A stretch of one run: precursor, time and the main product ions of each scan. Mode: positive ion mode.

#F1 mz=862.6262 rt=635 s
264.2686:999 520.5085:886 184.0728:631 521.5115:497 502.5003:305 844.6208:296 265.2753:274 603.5345:270 577.5162:248 522.5168:211 845.6146:209 510.5533:202 503.4977:199 256.2637:194 283.9967:152 511.5637:140 495.5733:138 504.5020:138 268.0060:134 101.0680:129 859.7072:129 490.4959:127 275.1482:125 535.3924:125 133.0910:124 482.2316:122 561.4925:122 578.5042:119 279.0029:115 165.1601:113 291.1893:113 682.5515:113 320.2303:112 494.5667:112 165.1831:110 434.3319:106

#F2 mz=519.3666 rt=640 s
519.3708:999 517.4182:360 124.0872:224 407.2348:213 473.3936:200 408.2466:191 423.3862:189 247.2216:182 321.2378:158 117.0893:151 516.8088:151 462.3008:147 120.9625:145 270.3010:143 125.0565:134 135.0751:134 237.2170:134 397.3627:134 111.0811:130 282.3264:130 130.0765:125 149.1057:125 237.1527:125 429.2348:123 338.3328:121 96.0871:119 330.2354:119 252.1057:116 459.4215:116 123.0528:114 192.1132:114 249.1852:114 391.3479:114 331.3345:112 182.0540:110 517.3137:110

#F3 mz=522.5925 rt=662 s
522.5964:999 254.2766:189 381.3322:115 492.5400:103 101.0706:102 506.5217:83 214.1251:78 167.1475:77 493.5918:74 156.1351:73 109.0969:72 107.0839:68 130.1574:67 228.1791:67 268.9563:67 135.0882:66 445.4396:66 193.1908:63 507.5356:63 166.0895:62 283.3209:62 272.3016:61 276.9398:61 284.3188:61 123.0410:60 125.0903:60 437.4940:59 172.8152:58 425.4188:58 437.0552:58 124.0818:57 152.1053:57 207.2130:57 251.0983:57 284.2552:57 221.0064:56

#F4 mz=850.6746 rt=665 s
850.6752:999 184.0725:341 794.6028:286 185.0780:273 795.6041:220 578.5139:179 656.6441:156 482.5302:145 846.7106:137 136.1005:135 510.5657:135 86.0965:133 323.1895:130 576.5184:130 549.4942:124 481.3936:119 292.3014:112 340.2843:112 371.0898:112 795.1738:110 454.4826:106 565.5410:106 473.3935:103 487.5629:101 230.1310:98 239.2327:98 621.4138:98 690.6639:98 836.7117:98 255.2400:96 695.7982:96 765.5612:96 266.0060:94 483.5389:94 508.5540:94 260.1125:92

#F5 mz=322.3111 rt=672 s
322.3102:999 110.0586:169 193.1665:144 168.1414:137 261.2318:124 138.0896:114 97.0616:110 264.1475:105 145.1030:103 240.1214:103 251.1267:103 93.0712:101 97.0479:101 230.1213:98 189.1621:96 143.0701:94 159.1129:94 277.1027:94 277.2252:94 123.0701:92 282.2921:92 153.0904:90 209.1720:90 194.1485:89 238.1111:89 149.0251:85 158.0715:85 282.1619:83 246.1843:82 111.0598:80 186.2182:80 124.0844:78 320.1736:73 94.0613:69 203.9581:69 287.2298:69

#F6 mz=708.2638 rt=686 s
667.2374:999 669.2365:426 668.2399:374 670.2412:154 708.2603:106 651.2008:80 433.1192:49 687.2539:44 685.2460:42 589.2858:36 671.2325:36 686.2472:35 653.2025:32 335.0643:30 299.0200:28 705.7713:27 563.5328:26 611.1771:26 705.8152:26 286.3054:25 668.4070:25 415.1761:24 669.3307:22 705.5020:22 335.1844:22 590.7903:21 203.1928:21 137.1320:21 96.0889:20 227.1402:20 261.0846:20 515.5032:20 211.1638:20 706.4485:20

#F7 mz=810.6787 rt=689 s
184.0724:999 808.5824:181 146.9804:110 264.2670:107 648.6314:89 332.1449:88 299.1768:83 445.4206:80 711.6185:79 121.1045:78 264.1608:78 689.6521:75 394.2625:74 184.1047:72 185.0701:72 132.1019:70 186.0777:70 238.0746:70 105.0637:67 208.1385:67 98.0473:66 135.1142:66 139.0778:66 396.4245:66 673.5950:66 145.0027:63 283.2652:63 579.5283:63 808.8640:61 124.9955:59 247.2430:59 317.1778:59 487.4612:59 319.2274:57 494.5562:57 686.5680:57

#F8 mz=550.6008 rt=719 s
282.3131:999 254.2790:626 464.5162:609 268.3032:597 226.2495:514 530.6720:479 269.3024:419 495.5376:414 415.3851:408 251.2058:396 202.0799:378 256.2702:378 300.3186:355 505.2668:355 264.2745:349 298.3097:343 385.2629:343 109.1012:337 357.2430:337 164.1136:331 166.1367:331 222.2260:325 505.3294:325 548.5042:325 189.0470:319 505.4992:319 266.2848:307 488.5181:307 508.2426:307 149.0224:301 169.0963:301 254.9626:301 463.3549:301 507.2885:301 135.1184:296 173.1083:284

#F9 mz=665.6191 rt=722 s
264.2671:999 662.6005:362 282.2722:228 648.6316:226 265.2751:217 662.4887:208 253.2915:197 617.6157:177 211.2127:170 277.2200:170 628.6072:170 174.8341:163 646.6143:163 283.2854:159 292.2345:156 311.2968:150 331.1530:148 213.1092:145 496.2651:145 149.1345:143 247.2074:143 208.1960:139 134.1040:136 366.3768:134 662.7526:134 268.2962:130 513.4378:130 552.3393:130 588.5453:130 370.3468:121 252.2717:116 663.5262:116 286.3093:114 335.3333:114 217.1180:112 279.2905:112

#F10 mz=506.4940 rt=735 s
504.5147:999 492.5528:804 254.2817:779 286.3017:616 258.2797:590 264.2778:564 101.0723:493 466.9287:460 242.2865:448 268.3033:441 463.2976:422 98.9037:409 241.1893:402 250.2524:402 240.2680:396 419.3050:389 217.1976:370 265.2708:370 109.0987:357 124.0902:350 417.4115:350 136.0659:344 223.2002:337 447.4420:337 191.1762:331 242.0638:331 337.2334:331 256.2607:324 447.2957:324 460.7723:324 109.0312:318 268.2643:318 294.2436:311 464.5264:305 265.1769:298 310.3618:298

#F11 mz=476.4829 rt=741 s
476.4834:999 420.7440:122 141.0897:113 99.0896:111 383.6705:111 439.3174:109 262.1845:106 348.2250:106 473.4266:106 166.0939:104 431.4203:104 291.2029:102 234.1227:93 431.3914:91 450.7317:91 199.1443:89 152.1528:87 170.0522:86 363.3269:86 337.3791:84 443.2719:84 263.1607:82 164.0456:80 186.0886:80 474.4392:80 221.1556:78 238.0965:77 251.1219:77 307.2074:77 315.2484:77 474.3543:77 125.1032:75 224.9437:75 327.2368:75 386.3540:75 392.1230:75

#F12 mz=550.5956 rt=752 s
550.5951:999 254.2842:196 284.2946:188 464.5266:173 282.3166:127 283.3177:121 101.0805:118 520.5815:112 268.2967:104 199.1028:94 534.5603:91 248.1609:90 535.5365:90 165.1274:85 107.0643:82 226.2514:81 269.0925:80 336.3221:80 450.5009:80 498.5151:78 232.1233:77 286.3025:75 334.1856:75 471.3860:74 298.3502:72 464.4460:72 61.8946:71 271.2816:71 298.3175:71 465.4618:71 482.5361:71 315.3058:70 391.4159:70 449.8766:70 191.1039:69 265.2635:69

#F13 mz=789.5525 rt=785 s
184.0730:999 786.6038:145 789.5518:134 185.0741:107 561.5122:101 510.5547:82 494.5638:81 282.2809:74 297.1014:72 311.3005:72 689.6460:68 126.0945:65 786.7707:64 680.4622:58 605.5431:54 787.6039:51 170.1195:48 252.1216:47 217.0830:45 270.1359:45 451.2504:45 86.0941:44 91.0742:44 124.0846:44 182.1907:44 723.6677:44 317.1710:43 256.1775:42 311.2198:42 560.5036:42 335.2244:42 164.0073:40 645.4942:40 689.7234:40 213.1471:39 177.1125:39

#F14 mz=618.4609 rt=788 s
560.5001:999 561.5087:642 124.0858:304 319.2248:188 127.1505:186 615.5405:179 184.1011:174 82.9438:169 329.9721:166 209.1211:159 616.6125:159 80.9453:157 516.3215:154 303.1483:152 184.0703:147 574.4448:145 171.8666:142 342.1942:142 293.2352:138 336.2340:138 350.2462:138 277.1469:135 339.1270:135 119.0811:130 563.5203:128 296.2076:123 135.0776:121 166.0992:121 209.1527:121 243.1692:118 83.0579:116 135.1146:116 252.2733:116 272.2315:116 572.4694:113 294.2778:109

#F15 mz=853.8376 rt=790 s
853.8384:999 794.7539:731 795.7490:312 184.1102:246 670.7313:223 795.8263:206 560.6033:173 671.7346:160 796.7650:142 577.6240:137 397.3113:135 255.2878:127 306.0325:123 252.8826:121 851.7816:121 374.3142:117 717.7886:117 850.8613:117 190.9412:114 133.1273:112 178.0545:112 295.2184:112 592.6327:112 672.7092:112 851.8667:112 224.0445:110 579.6538:110 246.1157:106 782.7042:106 582.3212:104 790.6941:102 794.5662:102 176.9712:100 521.6106:100 520.6411:98 580.6612:98

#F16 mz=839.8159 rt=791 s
184.1086:999 839.8154:869 780.7317:700 781.7280:358 560.6064:203 658.7449:178 654.7289:134 778.7526:131 837.8353:131 656.7148:130 199.2033:124 782.7409:109 795.7606:109 409.4959:98 183.9270:94 579.6310:94 644.8486:91 266.0938:90 258.0994:88 783.7507:88 821.9057:88 85.0727:87 247.2139:87 529.0466:87 561.6172:87 127.1648:85 241.0914:85 317.0844:84 147.0115:83 185.1083:83 204.1865:81 284.2253:81 576.6100:81 521.5787:80 301.3717:79 836.8147:79

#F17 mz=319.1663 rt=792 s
319.1653:999 164.1242:181 278.1375:172 209.2009:140 210.0816:135 189.0802:124 213.1115:122 185.9661:118 199.0961:118 193.0755:116 264.1574:113 287.7390:113 90.0355:111 165.1342:111 107.0596:109 107.0843:107 277.0731:107 290.1312:107 207.1616:105 194.1514:102 133.1021:100 169.0682:100 190.1340:90 259.8971:89 145.0672:87 145.1031:87 237.1130:87 150.0997:83 231.1720:83 264.1154:81 124.9251:79 208.0897:79 118.0827:78 212.1033:78 214.1055:78 228.0545:78

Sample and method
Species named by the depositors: Pseudomonas aeruginosa group
Mass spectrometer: maXis
Study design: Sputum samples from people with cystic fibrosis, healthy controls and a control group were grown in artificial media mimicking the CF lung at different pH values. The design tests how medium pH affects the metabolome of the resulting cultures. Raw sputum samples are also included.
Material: sputum culture in artificial CF medium
Setting: pH 5.5
Dataset: WinCF pH Experiments
Repository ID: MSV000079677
